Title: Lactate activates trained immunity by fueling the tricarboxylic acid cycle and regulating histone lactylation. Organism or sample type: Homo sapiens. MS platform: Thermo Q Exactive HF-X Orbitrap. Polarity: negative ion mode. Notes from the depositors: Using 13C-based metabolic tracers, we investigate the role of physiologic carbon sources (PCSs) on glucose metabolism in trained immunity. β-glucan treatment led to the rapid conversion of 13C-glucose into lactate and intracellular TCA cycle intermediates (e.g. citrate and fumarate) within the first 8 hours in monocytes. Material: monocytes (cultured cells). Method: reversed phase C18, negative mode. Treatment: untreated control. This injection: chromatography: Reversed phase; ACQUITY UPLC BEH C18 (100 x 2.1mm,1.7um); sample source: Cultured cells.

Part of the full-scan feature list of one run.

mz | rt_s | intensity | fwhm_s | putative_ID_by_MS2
353.2342 | 467 | 4.9e5 | 5 |
311.2234 | 467 | 7.6e4 | 7 |
319.1922 | 467 | 5.9e4 | 6 |
249.1500 | 479 | 6.5e4 | 3 |
311.2234 | 480 | 7.2e5 | 4 | C18H31O4-
186.9741 | 480 | 7.1e4 | 12 |
172.9584 | 482 | 1.0e5 | 25 |
186.9741 | 484 | 7.4e4 | 3 |
309.2079 | 485 | 1.6e5 | 6 | C18H29O4-
351.2185 | 489 | 7.5e4 | 9 |
330.0158 | 490 | 1.4e5 | 3 | C14H8ClF3NO3-
194.0827 | 492 | 8.0e4 | 3 |
215.1657 | 493 | 6.0e5 | 4 | C12H23O3-
309.2079 | 493 | 6.0e5 | 7 | C18H29O4-
269.1316 | 493 | 2.2e5 | 4 |
239.1657 | 497 | 6.8e5 | 3 |
311.2234 | 498 | 2.2e6 | 6 | C18H31O4-
379.2110 | 498 | 1.2e5 | 6 | C19H32NaO6-
313.2391 | 501 | 2.0e5 | 3 |
375.2186 | 501 | 1.2e5 | 5 | C22H31O5-
397.1090 | 503 | 1.2e5 | 4 | C25H17O5-
186.9741 | 503 | 6.9e4 | 9 |
186.9741 | 504 | 6.0e4 | 4 |
303.1972 | 506 | 2.3e5 | 5 |
279.1970 | 506 | 5.3e5 | 4 | FA 17:3;O, C17H28O3 [M-H]-
313.2391 | 508 | 2.4e5 | 3 | FA 18:1;O2, C18H34O4 [M-H]-
359.2237 | 510 | 7.9e5 | 5 |
309.2078 | 510 | 1.0e5 | 6 | C18H29O4-
335.2235 | 511 | 7.1e5 | 4 | C20H31O4-
263.1656 | 512 | 5.4e5 | 3 | C16H23O3-
241.1814 | 514 | 2.5e5 | 3 | C14H25O3-
361.2394 | 515 | 1.8e5 | 20 |
313.0791 | 516 | 9.0e4 | 3 |
233.1551 | 518 | 9.9e4 | 2 |
269.2126 | 518 | 7.5e4 | 9 |
293.2127 | 519 | 2.5e5 | 4 | C18H29O3-
311.2234 | 520 | 7.7e4 | 3 |
281.2127 | 520 | 6.7e4 | 4 |
295.2284 | 521 | 8.2e5 | 3 |
335.2236 | 521 | 3.9e5 | 6 |
241.1814 | 522 | 4.8e5 | 3 | C14H25O3-
337.2393 | 522 | 1.6e5 | 5 |
279.1971 | 524 | 7.5e4 | 4 |
271.2283 | 527 | 1.1e5 | 6 |
315.2548 | 528 | 1.5e5 | 3 | 9,10-Dihydroxystearic acid, C18H36O4 [M-H]-
335.2236 | 529 | 2.6e5 | 5 | C20H31O4-
317.2129 | 530 | 6.4e5 | 4 |
293.2127 | 531 | 1.7e6 | 3 | C18H29O3-
303.1970 | 532 | 1.1e5 | 5 |
319.2285 | 533 | 4.1e5 | 4 |
265.1477 | 533 | 1.6e5 | 3 |
267.1969 | 535 | 7.4e5 | 3 |
341.2130 | 535 | 4.1e5 | 3 | C22H29O3-
265.1483 | 535 | 2.1e6 | 3 |
277.1816 | 535 | 8.8e5 | 6 | C17H25O3-
317.2128 | 535 | 4.1e5 | 3 |
294.2162 | 535 | 2.5e5 | 3 |
333.1360 | 535 | 6.7e4 | 3 |
295.2283 | 536 | 1.1e7 | 4 |
363.2162 | 536 | 6.2e5 | 4 | C19H32NaO5-
331.2052 | 536 | 1.1e5 | 4 |
339.2356 | 536 | 9.4e4 | 4 |
353.1872 | 536 | 8.0e4 | 4 |
271.2283 | 536 | 7.4e4 | 4 |
297.1534 | 538 | 5.9e5 | 7 | C16H25O3S-
359.2236 | 538 | 1.6e5 | 7 | C22H31O4-
221.1551 | 539 | 6.5e4 | 5 |
363.2549 | 540 | 1.3e5 | 4 |
301.2178 | 540 | 6.9e4 | 4 |
243.1969 | 541 | 7.2e5 | 3 | C14H27O3-
379.2795 | 541 | 7.0e4 | 12 |
357.2080 | 543 | 8.1e4 | 4 |
321.2441 | 543 | 8.0e4 | 4 |
250.1453 | 544 | 1.4e5 | 3 |
343.2286 | 545 | 5.5e6 | 4 |
325.2179 | 545 | 7.8e4 | 7 |
223.1708 | 545 | 2.3e5 | 3 |
271.2283 | 546 | 9.7e4 | 3 |
363.2548 | 546 | 7.7e4 | 8 |
291.1972 | 546 | 6.2e4 | 8 |
319.2285 | 547 | 1.3e7 | 3 |
387.2160 | 547 | 6.9e5 | 4 | C21H32NaO5-
355.2053 | 547 | 1.2e5 | 4 |
377.1876 | 547 | 1.1e5 | 3 |
301.2180 | 547 | 9.4e4 | 5 | C20H29O2-
363.2358 | 547 | 7.9e4 | 3 |
309.1749 | 550 | 6.9e5 | 3 |
295.2285 | 550 | 4.5e5 | 8 |
165.0413 | 550 | 1.3e5 | 2 |
199.1708 | 551 | 7.1e4 | 2 |
311.1693 | 554 | 2.5e6 | 4 | C17H27O3S-
345.2444 | 554 | 7.3e5 | 7 |
297.2441 | 554 | 6.5e5 | 4 | C18H33O3-
379.1567 | 554 | 1.3e5 | 4 | C18H28NaO5S-
293.2128 | 554 | 1.1e5 | 4 | C18H29O3-
381.1137 | 555 | 7.4e4 | 3 |
321.2442 | 555 | 8.8e5 | 4 |
391.2529 | 555 | 6.5e4 | 29 |
269.2126 | 556 | 5.7e5 | 4 | C16H29O3-
317.2130 | 557 | 4.2e5 | 3 |
353.2013 | 557 | 2.0e5 | 3 |
319.2286 | 558 | 1.1e6 | 4 | FA 20:4;O, C20H32O3 [M-H]-
387.2157 | 558 | 7.3e4 | 4 |
249.1864 | 559 | 9.9e4 | 3 |
248.9609 | 559 | 7.2e4 | 20 |
271.2283 | 560 | 1.4e5 | 3 |
343.2288 | 563 | 1.6e6 | 4 |
341.2132 | 563 | 3.2e5 | 3 |
323.2600 | 563 | 2.8e5 | 3 |
321.2443 | 563 | 2.0e5 | 4 |
249.1864 | 564 | 1.9e5 | 4 |
269.2126 | 565 | 1.0e5 | 3 | C16H29O3-
363.2164 | 566 | 6.1e4 | 3 |
295.2284 | 566 | 1.7e6 | 3 |
299.2597 | 566 | 2.0e5 | 13 |
347.1724 | 567 | 3.4e5 | 4 |
325.1850 | 567 | 1.7e6 | 3 |
293.1787 | 568 | 2.0e6 | 3 |
347.2600 | 568 | 4.6e5 | 7 | C22H36O3 [M-H]-
225.1864 | 568 | 2.1e5 | 3 |
345.2444 | 568 | 2.1e5 | 3 |
297.2440 | 570 | 2.0e5 | 5 |
319.2286 | 570 | 1.4e5 | 3 |
386.2374 | 572 | 2.1e6 | 2 |
269.2126 | 574 | 1.5e5 | 3 |
275.2020 | 574 | 1.4e5 | 3 |
168.9492 | 574 | 5.9e4 | 12 |
271.2282 | 576 | 1.1e6 | 4 | C16H31O3-
239.0601 | 576 | 7.4e4 | 3 |
339.2162 | 576 | 6.9e4 | 3 |
367.2453 | 577 | 1.0e6 | 32 |
377.2594 | 577 | 8.0e4 | 22 |
395.2444 | 577 | 6.8e4 | 3 |
251.2019 | 577 | 7.6e5 | 3 | C16H27O2-
319.1897 | 577 | 6.3e4 | 3 |
362.2382 | 578 | 6.1e5 | 3 |
377.2848 | 578 | 8.0e4 | 4 |
345.2444 | 578 | 1.9e5 | 6 | C22H33O3-
321.2442 | 578 | 9.4e4 | 4 |
168.9492 | 578 | 6.8e4 | 4 |
165.9795 | 578 | 6.5e4 | 55 |
365.3437 | 579 | 1.3e5 | 9 |
323.2598 | 580 | 1.1e5 | 3 |
337.2061 | 580 | 7.4e4 | 3 |
339.2008 | 581 | 3.8e5 | 5 |
299.2021 | 583 | 8.2e4 | 3 |
297.2440 | 584 | 1.3e6 | 3 | C18H33O3-
325.2180 | 586 | 3.8e5 | 3 |
388.2532 | 587 | 4.9e5 | 5 |
301.2178 | 588 | 3.7e6 | 4 | C20H29O2-
227.2021 | 588 | 3.9e5 | 3 |
399.2546 | 588 | 9.2e4 | 3 |
277.2178 | 589 | 2.4e6 | 3 |
299.2597 | 590 | 7.6e4 | 3 |
345.2056 | 590 | 6.4e4 | 4 |
347.2601 | 590 | 6.2e4 | 3 |
351.2550 | 591 | 1.3e5 | 3 |
323.2600 | 592 | 3.4e5 | 3 | C20H35O3-
253.2175 | 593 | 7.4e5 | 2 |
253.2177 | 595 | 3.1e6 | 3 |
321.2056 | 595 | 1.6e5 | 3 |
368.2821 | 595 | 3.3e5 | 3 |
377.2592 | 596 | 1.1e5 | 18 |
325.2757 | 596 | 6.3e4 | 3 |
367.2450 | 597 | 1.3e6 | 4 |
395.2210 | 597 | 1.0e6 | 3 |
363.2104 | 597 | 7.6e5 | 2 |
381.2607 | 597 | 6.6e4 | 2 |
311.1690 | 597 | 6.5e4 | 4 |
327.2335 | 598 | 2.1e8 | 3 |
283.2437 | 598 | 2.4e6 | 3 | C21H31-
328.2457 | 598 | 3.4e5 | 2 |
365.2071 | 598 | 2.4e5 | 3 |
325.6056 | 598 | 2.0e5 | 3 |
328.8736 | 598 | 1.8e5 | 3 |
326.8309 | 598 | 1.3e5 | 4 |
313.2764 | 598 | 1.1e5 | 3 |
191.1810 | 598 | 9.3e4 | 4 |
315.2346 | 598 | 8.1e4 | 5 |
229.1965 | 598 | 8.0e4 | 3 |
327.6393 | 598 | 6.3e4 | 4 |
393.2419 | 599 | 2.0e5 | 3 | C19H38O6P-
297.2445 | 599 | 1.8e5 | 3 |
327.6339 | 599 | 9.2e4 | 3 |
303.2333 | 601 | 2.3e8 | 4 |
371.2211 | 601 | 1.1e6 | 4 |
259.2434 | 601 | 1.9e5 | 4 |
302.8746 | 601 | 1.7e5 | 3 |
301.7811 | 601 | 1.4e5 | 3 |
304.6959 | 601 | 1.4e5 | 3 |
303.5951 | 601 | 1.1e5 | 3 |
241.2178 | 601 | 7.6e4 | 4 |
299.2599 | 603 | 8.8e5 | 4 | C18H35O3-
168.9492 | 603 | 1.4e5 | 5 |
279.2333 | 604 | 1.1e8 | 4 |
325.2391 | 604 | 9.3e5 | 3 |
349.2424 | 604 | 6.0e5 | 7 |
347.2210 | 604 | 3.5e5 | 3 |
377.2594 | 604 | 2.4e5 | 6 |
323.2598 | 604 | 1.6e5 | 6 |
